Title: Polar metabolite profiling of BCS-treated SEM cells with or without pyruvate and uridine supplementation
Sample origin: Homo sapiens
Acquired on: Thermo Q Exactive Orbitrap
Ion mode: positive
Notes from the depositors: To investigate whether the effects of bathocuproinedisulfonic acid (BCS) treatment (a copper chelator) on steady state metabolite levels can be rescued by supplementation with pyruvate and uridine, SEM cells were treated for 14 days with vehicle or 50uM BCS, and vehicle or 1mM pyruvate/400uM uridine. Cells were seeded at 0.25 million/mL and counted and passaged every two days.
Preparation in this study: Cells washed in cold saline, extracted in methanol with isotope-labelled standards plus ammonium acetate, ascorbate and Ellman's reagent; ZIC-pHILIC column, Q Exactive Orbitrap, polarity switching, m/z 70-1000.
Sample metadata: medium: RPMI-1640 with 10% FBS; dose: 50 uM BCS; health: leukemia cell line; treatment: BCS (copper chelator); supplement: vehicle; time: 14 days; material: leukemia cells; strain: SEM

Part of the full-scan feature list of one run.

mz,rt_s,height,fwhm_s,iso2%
247.114,273,8.5e4,20,-
208.169,274,5.7e4,35,-
294.053,274,5.3e4,15,-
397.979,274,4.4e4,16,-
247.226,274,4.1e4,32,-
199.983,276,1.7e5,67,-
173.092,276,8.4e4,25,-
115.063,276,5.2e4,10,-
421.321,276,4.3e4,16,-
186.112,276,4.0e4,10,-
90.108,277,8.3e4,10,-
184.096,277,7.3e4,69,-
115.086,277,6.0e4,6,-
778.963,277,5.3e4,13,-
315.051,277,4.8e4,13,-
233.174,277,4.7e4,16,-
160.097,277,4.4e4,18,-
245.095,279,9.2e4,59,-
576.002,279,9.0e4,29,-
146.117,279,6.3e4,23,-
141.091,279,5.6e4,135,-
382.980,279,5.6e4,50,-
174.057,279,5.3e4,29,-
383.215,279,4.6e4,19,-
185.117,280,5.4e4,47,-
281.098,282,1.7e5,19,-
218.138,282,1.5e5,23,-
210.043,282,8.2e4,40,-
330.117,282,7.3e4,20,-
168.065,282,4.9e4,29,-
139.111,283,6.0e4,101,-
792.944,283,5.8e4,31,-
368.262,283,5.7e4,12,-
133.086,283,5.0e4,70,-
187.180,285,6.0e5,15,-
163.075,285,2.9e5,7,-
335.105,285,2.0e5,6,-
256.175,285,1.7e5,7,-
300.201,285,1.4e5,7,-
212.164,285,1.3e5,9,-
